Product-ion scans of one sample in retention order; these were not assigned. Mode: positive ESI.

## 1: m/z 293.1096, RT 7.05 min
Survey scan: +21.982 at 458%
86.061 <208> 88.040 <151> 102.058 <63> 114.057 <194> 132.069 <999> 160.064 <456>

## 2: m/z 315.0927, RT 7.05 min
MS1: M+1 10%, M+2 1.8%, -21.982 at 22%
60.046 <22> 70.068 <56> 72.082 <33> 74.061 <22> 75.058 <22> 80.049 <22>
96.052 <22> 97.033 <199> 110.024 <22> 114.065 <22> 117.068 <22> 124.047 <22>
132.069 <45> 137.112 <33> 138.055 <45> 154.016 <66> 160.066 <56> 182.049 <233>
239.076 <83> 253.099 <33> 257.081 <257> 315.094 <999>

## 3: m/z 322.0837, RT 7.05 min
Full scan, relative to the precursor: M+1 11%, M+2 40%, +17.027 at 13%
84.046 <228> 92.051 <77> 109.077 <143> 110.048 <77> 130.060 <58> 131.050 <58>
153.071 <125> 154.076 <77> 155.086 <999> 156.095 <58> 181.070 <963> 182.073 <127>
185.045 <58> 210.093 <77> 211.022 <58> 256.101 <417> 315.084 <97>

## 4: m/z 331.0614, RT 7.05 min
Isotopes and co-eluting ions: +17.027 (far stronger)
70.068 <206> 97.031 <206> 98.986 <999> 116.068 <206> 123.059 <206> 128.002 <206>
129.100 <206> 136.062 <412> 147.117 <206> 152.092 <206> 155.086 <309> 156.081 <206>
157.098 <206> 163.059 <206> 181.068 <675> 182.085 <206> 195.049 <206> 207.046 <678>
225.064 <412> 251.046 <412> 256.097 <309> 269.067 <309>

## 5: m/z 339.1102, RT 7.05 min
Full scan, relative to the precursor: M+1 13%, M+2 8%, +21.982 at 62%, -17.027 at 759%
109.079 <64> 131.049 <73> 154.077 <50> 155.086 <504> 156.095 <72> 181.066 <999>
182.073 <83> 256.099 <219> 257.110 <40>

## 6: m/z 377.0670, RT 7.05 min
70.068 <105> 84.080 <209> 85.042 <105> 97.862 <105> 107.055 <105> 108.045 <105>
109.083 <209> 110.054 <105> 129.109 <209> 130.050 <105> 153.074 <105> 155.086 <999>
156.071 <105> 158.096 <105> 170.067 <105> 175.121 <209> 181.064 <705> 182.086 <105>
199.076 <209> 256.110 <314> 257.110 <209> 312.075 <314>

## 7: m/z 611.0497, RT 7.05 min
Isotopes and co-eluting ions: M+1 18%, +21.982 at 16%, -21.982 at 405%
50.952 <56> 102.055 <56> 129.106 <56> 136.064 <56> 150.972 <56> 177.023 <56>
221.088 <113> 222.922 <113> 232.167 <56> 244.059 <56> 310.082 <56> 336.965 <56>
341.804 <56> 351.008 <113> 351.899 <56> 355.088 <113> 356.092 <113> 369.017 <113>
377.215 <56> 400.972 <113> 448.988 <999> 578.145 <113>

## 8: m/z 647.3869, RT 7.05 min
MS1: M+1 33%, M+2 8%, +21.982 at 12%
84.083 <73> 98.926 <37> 129.108 <110> 171.136 <37> 244.171 <37> 252.873 <37>
306.099 <37> 321.193 <37> 329.239 <73> 346.047 <110> 351.177 <37> 355.069 <73>
369.041 <37> 395.291 <37> 412.265 <37> 444.299 <544> 445.025 <73> 449.003 <73>
527.341 <73> 532.342 <73> 645.384 <73> 647.385 <999>

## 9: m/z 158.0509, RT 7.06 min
41.040 <333> 41.936 <285> 55.038 <333> 56.055 <333> 57.071 <333> 58.057 <333>
70.068 <999> 70.999 <333> 72.084 <666> 82.061 <333> 83.064 <999> 84.083 <666>
85.063 <333> 86.090 <333> 89.914 <333> 93.050 <666> 95.056 <666> 97.066 <333>
98.099 <333> 110.078 <999> 111.081 <666> 112.077 <666>

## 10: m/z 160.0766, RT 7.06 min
43.054 <90> 55.053 <105> 58.999 <315> 60.081 <105> 61.012 <105> 68.063 <105>
70.064 <105> 71.073 <105> 72.084 <315> 79.041 <105> 80.050 <210> 81.059 <210>
83.049 <105> 85.015 <105> 86.008 <420> 87.035 <105> 88.026 <105> 97.015 <105>
100.080 <999> 101.061 <105> 114.042 <420> 115.023 <105>

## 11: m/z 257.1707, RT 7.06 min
84.042 <500> 93.973 <500> 95.077 <500> 96.987 <500> 98.978 <500> 123.034 <500>
130.933 <500> 140.023 <500> 152.989 <500> 156.111 <999> 160.204 <428> 163.076 <500>
165.061 <428> 165.924 <428> 166.056 <428> 169.105 <428> 169.952 <428> 170.985 <428>
173.096 <428> 174.860 <428> 175.815 <428> 183.087 <999>

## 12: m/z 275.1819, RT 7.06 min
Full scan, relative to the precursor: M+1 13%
76.025 <70> 80.055 <70> 83.062 <508> 84.083 <999> 96.045 <140> 101.072 <175>
102.059 <70> 128.088 <105> 129.108 <568> 130.085 <277> 139.092 <70> 140.020 <70>
147.008 <70> 147.115 <175> 157.103 <175> 201.004 <70> 222.134 <70> 239.155 <140>
240.151 <70> 257.168 <199> 258.161 <70>

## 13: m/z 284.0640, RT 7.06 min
57.014 <89> 60.972 <89> 68.057 <89> 80.055 <178> 81.036 <267> 83.066 <89>
84.048 <178> 86.092 <89> 98.064 <356> 98.989 <89> 108.043 <267> 109.032 <267>
110.075 <356> 126.055 <999> 129.106 <178> 130.088 <178> 136.067 <267> 138.055 <178>
146.035 <178> 150.059 <178> 168.074 <178> 206.028 <622>

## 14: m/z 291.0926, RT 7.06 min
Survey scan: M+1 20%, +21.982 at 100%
70.029 <77> 74.025 <77> 88.042 <999> 98.061 <52> 114.024 <52> 116.036 <52>
124.092 <52> 130.053 <207> 134.048 <129> 158.096 <52> 171.044 <52> 176.136 <52>
204.140 <52> 231.981 <52>

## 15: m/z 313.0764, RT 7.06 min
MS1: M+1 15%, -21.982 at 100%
58.067 <500> 88.044 <500> 91.060 <500> 95.049 <500> 105.058 <500> 113.898 <500>
114.086 <500> 136.051 <500> 143.055 <999> 149.026 <999> 156.029 <999> 168.139 <500>
180.029 <500> 189.202 <428> 196.069 <500> 198.048 <999> 210.949 <500> 223.080 <500>
237.987 <999> 240.977 <500> 248.078 <500> 278.084 <500>

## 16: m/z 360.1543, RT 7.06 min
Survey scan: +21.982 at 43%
69.034 <166> 70.064 <999> 74.025 <166> 84.093 <166> 85.032 <166> 86.057 <166>
102.063 <166> 109.026 <166> 115.091 <166> 116.074 <166> 121.018 <166> 125.072 <166>
129.106 <332> 130.055 <332> 143.033 <166> 145.055 <166> 148.063 <498> 168.072 <332>
178.053 <332> 185.112 <332> 231.110 <332> 245.125 <332>

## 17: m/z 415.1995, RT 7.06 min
70.067 <599> 72.082 <400> 86.061 <400> 114.059 <200> 123.095 <200> 129.114 <200>
130.880 <200> 142.054 <200> 145.036 <200> 156.087 <200> 184.076 <200> 198.139 <200>
209.100 <200> 212.059 <200> 215.096 <200> 226.130 <799> 228.029 <200> 243.157 <200>
248.078 <200> 269.699 <200> 318.145 <999> 415.204 <799>

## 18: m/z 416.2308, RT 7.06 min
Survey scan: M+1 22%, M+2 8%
70.066 <167> 71.092 <67> 84.086 <67> 111.047 <67> 129.108 <134> 130.093 <100>
147.117 <134> 155.089 <67> 158.096 <67> 185.097 <134> 186.093 <100> 204.142 <322>
213.098 <67> 214.090 <67> 244.173 <67> 255.162 <67> 261.028 <67> 270.110 <67>
283.022 <67> 283.190 <67> 300.282 <67> 301.196 <999>

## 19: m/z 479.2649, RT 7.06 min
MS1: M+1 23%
98.063 <69> 144.082 <69> 175.123 <69> 204.090 <69> 232.150 <69> 258.166 <69>
259.153 <139> 276.175 <999> 301.203 <104> 307.140 <69> 346.044 <69> 359.207 <69>
364.160 <139> 416.227 <69> 455.078 <69>

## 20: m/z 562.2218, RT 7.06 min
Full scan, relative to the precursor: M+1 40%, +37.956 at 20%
46.050 <176> 92.906 <353> 124.023 <176> 126.060 <353> 129.101 <176> 133.066 <705>
135.084 <176> 138.055 <176> 149.062 <176> 186.087 <353> 204.094 <999> 206.034 <176>
211.027 <176> 224.819 <176> 227.075 <176> 238.045 <353> 256.758 <176> 259.144 <176>
260.073 <176> 265.122 <176> 464.107 <353> 479.276 <705>

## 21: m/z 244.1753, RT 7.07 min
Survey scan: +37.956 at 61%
56.050 <169> 60.045 <84> 67.056 <84> 70.068 <338> 84.083 <999> 86.918 <84>
101.017 <84> 112.049 <84> 113.052 <84> 116.088 <84> 119.075 <84> 127.035 <84>
130.108 <84> 148.832 <72> 151.102 <72> 152.041 <72> 154.149 <72> 161.200 <72>
163.083 <72> 212.118 <84> 228.019 <84> 236.958 <169>

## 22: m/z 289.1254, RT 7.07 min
57.050 <248> 59.059 <124> 60.059 <124> 70.067 <619> 71.894 <124> 81.044 <124>
84.046 <248> 85.041 <804> 112.022 <371> 115.092 <248> 122.075 <371> 124.091 <495>
140.020 <371> 150.069 <495> 153.072 <495> 158.036 <248> 170.100 <931> 175.124 <248>
186.027 <999> 196.077 <371> 243.054 <371> 272.147 <248>

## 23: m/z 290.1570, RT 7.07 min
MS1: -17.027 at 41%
43.020 <151> 46.067 <151> 53.915 <151> 60.054 <302> 70.068 <927> 71.074 <151>
72.087 <302> 88.040 <453> 97.064 <151> 99.062 <151> 112.089 <453> 114.056 <151>
115.089 <151> 116.071 <302> 124.075 <151> 141.053 <302> 160.087 <302> 175.124 <999>
182.969 <302> 186.026 <302> 215.061 <302> 290.160 <302>

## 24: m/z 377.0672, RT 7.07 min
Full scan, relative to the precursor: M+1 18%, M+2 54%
58.930 <999> 68.013 <500> 70.067 <500> 84.080 <999> 115.054 <500> 129.101 <500>
136.061 <500> 136.916 <500> 151.979 <500> 159.082 <999> 165.117 <500> 175.123 <999>
189.030 <500> 203.053 <999> 211.053 <500> 213.020 <500> 230.152 <500> 231.025 <500>
237.021 <500> 243.065 <500> 262.162 <999> 312.075 <999>

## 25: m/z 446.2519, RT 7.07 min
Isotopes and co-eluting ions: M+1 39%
74.040 <86> 112.061 <86> 113.057 <86> 115.094 <86> 123.053 <86> 129.108 <86>
133.103 <86> 136.059 <86> 155.086 <86> 156.085 <86> 158.093 <86> 164.803 <86>
166.070 <86> 175.124 <172> 201.102 <172> 202.117 <86> 244.175 <172> 298.993 <172>
317.003 <172> 317.198 <172> 428.234 <259> 446.253 <999>

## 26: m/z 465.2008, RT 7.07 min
65.077 <200> 72.072 <200> 81.090 <200> 84.043 <200> 118.088 <400> 126.058 <999>
136.067 <200> 138.061 <200> 168.083 <200> 176.894 <200> 185.055 <200> 186.238 <400>
187.189 <200> 203.079 <400> 204.092 <400> 228.059 <400> 245.085 <400> 262.119 <400>
344.032 <400> 364.004 <400> 378.234 <400> 446.250 <400>

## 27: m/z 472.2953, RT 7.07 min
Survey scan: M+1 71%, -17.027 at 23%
53.035 <333> 70.069 <333> 97.026 <333> 120.043 <333> 122.833 <333> 129.112 <333>
136.067 <333> 138.033 <333> 148.068 <333> 180.055 <666> 197.133 <666> 204.096 <333>
209.094 <666> 213.237 <333> 221.078 <333> 223.082 <666> 226.155 <666> 227.109 <666>
238.089 <333> 245.107 <333> 276.163 <999> 344.193 <666>

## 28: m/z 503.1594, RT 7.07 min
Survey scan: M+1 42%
69.069 <71> 70.064 <71> 97.037 <71> 123.053 <142> 127.065 <71> 153.889 <71>
156.085 <142> 196.189 <71> 198.131 <71> 207.072 <71> 218.048 <71> 220.040 <142>
225.859 <71> 230.135 <71> 237.012 <142> 257.173 <71> 271.093 <71> 300.172 <213>
307.231 <71> 333.219 <71> 454.296 <142> 503.162 <999>

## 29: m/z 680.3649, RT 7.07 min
75.926 <78> 97.027 <78> 100.955 <78> 110.123 <78> 136.065 <78> 151.131 <78>
300.155 <78> 346.063 <78> 348.089 <157> 349.076 <78> 383.833 <78> 403.292 <78>
415.038 <78> 437.121 <78> 503.162 <157> 507.952 <157> 522.055 <235> 540.075 <157>
558.071 <157> 607.418 <157> 663.471 <235> 680.370 <999>

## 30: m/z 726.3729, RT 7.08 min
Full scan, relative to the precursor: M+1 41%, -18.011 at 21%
235.086 <108> 302.148 <215> 311.708 <215> 355.099 <108> 380.212 <215> 408.206 <108>
425.241 <108> 428.042 <108> 430.217 <108> 445.971 <108> 486.491 <108> 500.021 <108>
576.294 <108> 593.222 <108> 607.429 <108> 638.935 <108> 663.504 <215> 677.470 <108>
680.348 <323> 680.686 <108> 717.409 <215> 726.369 <999>

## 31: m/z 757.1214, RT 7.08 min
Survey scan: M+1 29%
136.065 <63> 232.088 <84> 250.107 <182> 348.086 <345> 410.048 <63> 428.042 <63>
444.109 <42> 506.047 <42> 507.800 <42> 508.019 <319> 604.056 <567> 622.053 <119>
726.350 <63> 757.114 <999>

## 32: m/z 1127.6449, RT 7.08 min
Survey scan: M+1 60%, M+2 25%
122.985 <27> 203.083 <27> 250.098 <53> 260.030 <27> 326.816 <27> 328.073 <27>
343.229 <27> 348.079 <53> 371.792 <27> 410.025 <27> 410.170 <27> 428.053 <27>
429.089 <27> 503.966 <27> 508.022 <53> 548.761 <27> 598.199 <27> 604.053 <53>
622.056 <27> 638.245 <27> 757.098 <147> 1127.651 <999>

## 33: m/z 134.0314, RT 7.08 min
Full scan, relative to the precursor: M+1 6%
43.019 <285> 46.031 <112> 70.033 <187> 74.027 <999> 78.004 <75> 88.042 <150>

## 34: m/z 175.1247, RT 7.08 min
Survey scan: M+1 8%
60.058 <126> 70.067 <999> 130.104 <59>

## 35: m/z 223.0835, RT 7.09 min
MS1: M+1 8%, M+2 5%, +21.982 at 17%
56.050 <45> 88.024 <999> 134.032 <191>

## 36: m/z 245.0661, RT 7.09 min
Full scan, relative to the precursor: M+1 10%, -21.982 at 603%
56.053 <46> 68.050 <46> 70.070 <91> 80.054 <46> 88.023 <999> 102.971 <46>
112.053 <114> 114.042 <91> 134.032 <324> 142.036 <303> 156.022 <46> 166.076 <46>
182.037 <46> 184.076 <91> 200.035 <46>

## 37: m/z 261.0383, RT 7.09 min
60.899 <250> 70.068 <500> 72.088 <250> 79.893 <250> 81.998 <250> 84.080 <999>
85.033 <250> 86.043 <250> 93.073 <250> 94.040 <250> 98.987 <250> 110.976 <250>
112.022 <250> 129.111 <500> 130.093 <500> 139.085 <250> 141.103 <999> 142.044 <250>
143.049 <250> 154.993 <250> 158.033 <250> 171.981 <500>

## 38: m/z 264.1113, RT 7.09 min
42.036 <114> 56.050 <171> 59.061 <286> 83.066 <57> 84.048 <229> 85.078 <114>
86.099 <114> 88.023 <999> 90.038 <57> 97.062 <57> 98.061 <57> 100.929 <57>
102.059 <171> 111.056 <57> 112.041 <349> 114.041 <229> 122.028 <57> 129.074 <229>
134.031 <823> 136.044 <286> 160.057 <114> 164.041 <114>

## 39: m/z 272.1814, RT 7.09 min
41.040 <59> 46.047 <59> 60.058 <177> 70.067 <999> 71.073 <59> 72.084 <59>
75.026 <236> 88.025 <118> 108.087 <118> 112.092 <236> 116.071 <118> 124.064 <118>
130.106 <118> 134.031 <118> 153.069 <236> 158.102 <118> 175.121 <349> 178.992 <177>
195.112 <118> 238.128 <118> 255.162 <118> 272.182 <118>

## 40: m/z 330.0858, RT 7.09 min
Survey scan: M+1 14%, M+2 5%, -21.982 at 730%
70.068 <133> 84.083 <869> 91.056 <133> 97.105 <133> 98.021 <133> 98.987 <200>
130.090 <133> 144.008 <133> 152.038 <332> 177.070 <133> 186.118 <133> 201.038 <739>
220.009 <200> 227.048 <133> 237.051 <266> 255.054 <266> 256.036 <200> 273.059 <496>
278.098 <200> 285.055 <999> 312.073 <426> 313.057 <364>

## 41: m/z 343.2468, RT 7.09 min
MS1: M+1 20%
72.082 <999> 97.030 <89> 98.036 <77> 175.126 <46>

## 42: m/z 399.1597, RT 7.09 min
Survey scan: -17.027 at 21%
56.050 <41> 70.064 <83> 72.084 <265> 74.059 <41> 77.006 <41> 84.086 <41>
97.033 <641> 100.081 <165> 101.063 <41> 102.060 <490> 108.039 <41> 109.026 <41>
117.039 <41> 136.064 <666> 145.035 <83> 163.045 <83> 227.115 <83> 250.103 <999>
298.106 <165> 302.153 <83> 340.926 <83> 343.229 <83>

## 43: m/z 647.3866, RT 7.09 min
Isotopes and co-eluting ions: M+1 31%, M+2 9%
48.945 <38> 52.003 <38> 97.031 <38> 121.036 <38> 129.111 <115> 136.070 <38>
164.026 <38> 183.152 <38> 236.294 <38> 244.175 <38> 250.103 <77> 294.362 <38>
312.142 <38> 319.138 <38> 324.068 <38> 329.219 <153> 335.303 <38> 346.042 <115>
444.302 <451> 542.291 <77> 629.372 <77> 647.381 <999>

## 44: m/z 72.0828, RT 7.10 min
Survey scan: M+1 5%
40.914 <428> 42.035 <999> 42.901 <428> 45.996 <428> 53.054 <428> 55.860 <428>
56.199 <428> 56.365 <428> 56.565 <428> 56.706 <428> 57.601 <428> 57.849 <428>
58.492 <428> 59.358 <428> 59.779 <428> 62.081 <428> 62.211 <428> 63.105 <428>
64.013 <428> 65.146 <428> 65.274 <428> 72.083 <500>

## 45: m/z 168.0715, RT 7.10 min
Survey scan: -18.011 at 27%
42.033 <200> 43.019 <171> 44.033 <200> 45.036 <200> 46.959 <171> 56.050 <400>
58.055 <200> 67.055 <400> 68.052 <400> 70.068 <200> 77.018 <200> 81.033 <200>
94.063 <200> 95.060 <999> 96.048 <400> 97.075 <400> 109.065 <400> 122.061 <200>
123.050 <200> 125.109 <200> 126.856 <200> 152.859 <200>

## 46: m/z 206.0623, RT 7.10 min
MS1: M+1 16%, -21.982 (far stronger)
40.053 <285> 44.960 <285> 46.053 <285> 50.941 <285> 57.070 <666> 58.063 <333>
59.049 <285> 62.919 <285> 67.089 <285> 67.950 <285> 69.951 <285> 83.073 <333>
86.098 <333> 98.983 <333> 110.078 <333> 111.011 <333> 124.028 <666> 130.040 <285>
133.040 <333> 150.067 <999> 163.056 <333> 178.056 <333>

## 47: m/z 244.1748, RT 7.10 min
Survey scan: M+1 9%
56.050 <65> 57.042 <65> 60.046 <130> 70.067 <261> 84.083 <999> 97.057 <65>
98.990 <65> 101.010 <65> 107.057 <65> 110.060 <65> 110.976 <65> 112.058 <65>
116.073 <130> 124.007 <65> 130.085 <65> 154.016 <56> 155.080 <65> 156.065 <56>
157.193 <56> 159.116 <56> 215.123 <65> 234.268 <65>

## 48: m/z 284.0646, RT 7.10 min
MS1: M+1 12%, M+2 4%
43.018 <71> 69.036 <71> 80.053 <107> 81.038 <107> 84.048 <107> 98.064 <178>
108.048 <467> 109.032 <437> 110.075 <178> 122.059 <71> 126.060 <999> 136.075 <71>
138.058 <107> 144.070 <71> 150.057 <142> 168.074 <178> 194.053 <71> 206.028 <320>
210.099 <71> 222.935 <71>

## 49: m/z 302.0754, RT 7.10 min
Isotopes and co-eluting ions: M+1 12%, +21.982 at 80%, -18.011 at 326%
80.051 <75> 81.035 <65> 84.044 <263> 96.047 <54> 98.062 <139> 98.989 <54>
108.048 <397> 109.032 <103> 122.986 <71> 124.042 <54> 126.057 <999> 138.055 <156>
140.999 <54> 150.062 <204> 168.070 <195> 206.028 <442> 243.999 <43> 248.042 <54>

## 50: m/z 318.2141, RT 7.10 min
70.065 <247> 71.050 <123> 81.039 <123> 84.046 <370> 102.066 <123> 108.057 <123>
110.070 <123> 116.054 <123> 120.067 <123> 126.057 <999> 128.914 <123> 129.069 <123>
130.092 <370> 138.063 <123> 150.067 <247> 168.076 <370> 171.081 <247> 189.161 <247>
190.102 <247> 206.032 <494> 244.002 <247> 318.217 <617>

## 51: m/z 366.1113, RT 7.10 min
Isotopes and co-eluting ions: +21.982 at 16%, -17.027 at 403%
62.979 <121> 68.049 <121> 76.043 <243> 84.048 <364> 86.060 <243> 88.025 <121>
116.018 <485> 123.061 <121> 130.055 <243> 134.032 <999> 136.064 <243> 137.052 <364>
138.056 <121> 142.048 <121> 147.088 <243> 154.051 <121> 173.048 <243> 174.032 <736>
202.025 <243> 219.049 <485> 237.066 <243> 291.068 <243>

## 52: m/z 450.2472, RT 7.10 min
84.080 <90> 97.030 <90> 115.094 <90> 120.087 <90> 130.059 <90> 136.067 <269>
142.053 <179> 147.115 <90> 152.045 <90> 155.087 <90> 156.074 <90> 162.090 <90>
174.029 <90> 177.038 <90> 199.070 <90> 201.117 <90> 202.125 <90> 227.132 <179>
252.087 <90> 306.091 <179> 331.111 <999> 415.218 <179>

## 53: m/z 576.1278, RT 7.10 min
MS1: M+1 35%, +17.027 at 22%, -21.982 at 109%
60.914 <102> 70.062 <102> 97.028 <102> 109.926 <102> 129.106 <102> 145.057 <205>
163.059 <102> 167.131 <102> 248.199 <102> 299.056 <102> 314.755 <102> 325.131 <102>
332.040 <102> 332.171 <307> 346.036 <205> 362.031 <102> 364.103 <102> 379.232 <102>
444.236 <102> 461.220 <205> 476.100 <307> 576.129 <999>

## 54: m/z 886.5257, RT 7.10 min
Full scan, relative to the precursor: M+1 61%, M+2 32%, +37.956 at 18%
114.893 <57> 193.162 <57> 332.178 <114> 398.856 <57> 442.786 <57> 529.531 <57>
576.109 <114> 576.325 <171> 599.378 <57> 606.033 <49> 612.298 <49> 614.494 <49>
615.920 <49> 616.754 <49> 621.222 <49> 622.866 <49> 626.519 <49> 664.079 <57>
775.405 <57> 822.545 <57> 838.372 <57> 886.524 <999>

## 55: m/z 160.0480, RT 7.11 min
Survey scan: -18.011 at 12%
44.983 <98> 55.054 <195> 56.052 <195> 58.999 <195> 61.014 <195> 68.050 <390>
69.011 <98> 70.069 <293> 70.997 <195> 72.080 <195> 73.014 <98> 80.056 <98>
81.065 <98> 82.069 <98> 85.013 <195> 86.009 <488> 87.031 <98> 88.020 <98>
97.010 <98> 100.080 <390> 114.041 <999> 117.010 <195>

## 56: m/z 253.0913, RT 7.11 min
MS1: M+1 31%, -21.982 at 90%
57.974 <163> 70.067 <163> 73.031 <325> 78.930 <163> 80.053 <163> 85.028 <163>
91.056 <163> 96.080 <163> 99.045 <163> 102.065 <163> 110.075 <999> 112.062 <163>
113.022 <163> 120.961 <163> 123.061 <325> 132.088 <163> 137.057 <163> 143.108 <163>
152.085 <163> 156.130 <163> 162.063 <163> 180.106 <163>

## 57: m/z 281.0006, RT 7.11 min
57.071 <500> 72.072 <500> 73.030 <500> 95.092 <500> 96.083 <500> 104.111 <500>
105.111 <999> 132.055 <500> 135.956 <500> 137.056 <500> 147.959 <999> 149.024 <500>
150.034 <999> 151.040 <999> 152.067 <500> 175.139 <500> 175.968 <500> 179.952 <999>
190.005 <500> 193.965 <999> 203.057 <500> 221.025 <500>

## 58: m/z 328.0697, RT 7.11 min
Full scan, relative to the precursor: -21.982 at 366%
57.070 <500> 70.068 <999> 88.019 <250> 98.032 <250> 99.081 <500> 110.064 <250>
120.087 <250> 124.023 <250> 130.052 <500> 136.941 <250> 138.058 <250> 140.108 <250>
148.020 <250> 150.036 <250> 151.052 <250> 155.087 <500> 156.086 <250> 157.996 <250>
169.063 <250> 231.104 <500> 253.027 <500> 265.131 <500>

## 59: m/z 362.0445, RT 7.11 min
56.051 <333> 58.065 <333> 70.067 <333> 72.917 <333> 86.099 <666> 88.041 <333>
98.060 <333> 123.058 <333> 124.045 <333> 126.060 <999> 129.104 <666> 131.084 <333>
136.072 <333> 138.053 <333> 147.093 <666> 150.083 <333> 151.003 <333> 166.067 <666>
228.975 <666> 279.086 <666> 285.014 <666> 297.098 <666>

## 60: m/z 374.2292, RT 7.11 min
46.068 <399> 70.067 <799> 75.061 <200> 76.044 <200> 88.048 <200> 107.087 <200>
123.055 <399> 124.012 <200> 124.999 <200> 129.106 <200> 136.062 <399> 172.112 <599>
174.998 <399> 181.105 <599> 197.116 <999> 209.102 <399> 211.131 <399> 228.042 <399>
246.171 <399> 259.097 <399> 272.145 <799> 287.149 <599>

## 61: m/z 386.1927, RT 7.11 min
70.076 <500> 72.926 <500> 76.024 <500> 101.039 <500> 103.010 <500> 110.069 <500>
112.093 <500> 113.037 <500> 114.979 <500> 129.106 <500> 134.037 <999> 136.067 <999>
140.080 <500> 146.057 <500> 150.059 <500> 155.080 <500> 195.085 <999> 206.107 <999>
212.120 <999> 213.024 <999> 369.206 <999> 374.235 <999>

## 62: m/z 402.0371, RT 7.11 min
56.051 <500> 70.064 <999> 113.078 <500> 123.069 <500> 129.104 <999> 136.064 <500>
147.110 <500> 156.053 <500> 157.092 <500> 166.030 <500> 189.037 <500> 190.053 <500>
194.134 <500> 198.945 <999> 199.112 <500> 204.136 <999> 226.119 <500> 238.084 <500>
240.955 <500> 245.127 <500> 273.059 <999> 384.020 <999>

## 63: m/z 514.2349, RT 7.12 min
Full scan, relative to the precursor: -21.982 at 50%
70.067 <351> 127.089 <88> 143.036 <88> 155.091 <176> 199.070 <88> 206.062 <176>
213.102 <88> 217.092 <176> 247.109 <88> 284.135 <88> 306.035 <88> 323.370 <88>
341.144 <88> 345.080 <176> 360.156 <263> 363.139 <88> 367.186 <263> 385.169 <88>
399.148 <176> 417.179 <176> 496.216 <176> 514.234 <999>

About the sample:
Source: Homo sapiens
MS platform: ABI Sciex 6600 TripleTOF
Material: breast cancer cells
Genotype: wild type
Strain: MCF-7
Sample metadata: chromatography: Reversed phase; ACQUITY UPLC BEH Amide (100 x 2.1mm,1.7um)
Data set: Untargeted metabolomic profile in control and YEATS4 knockdown MCF-7 cells
Repository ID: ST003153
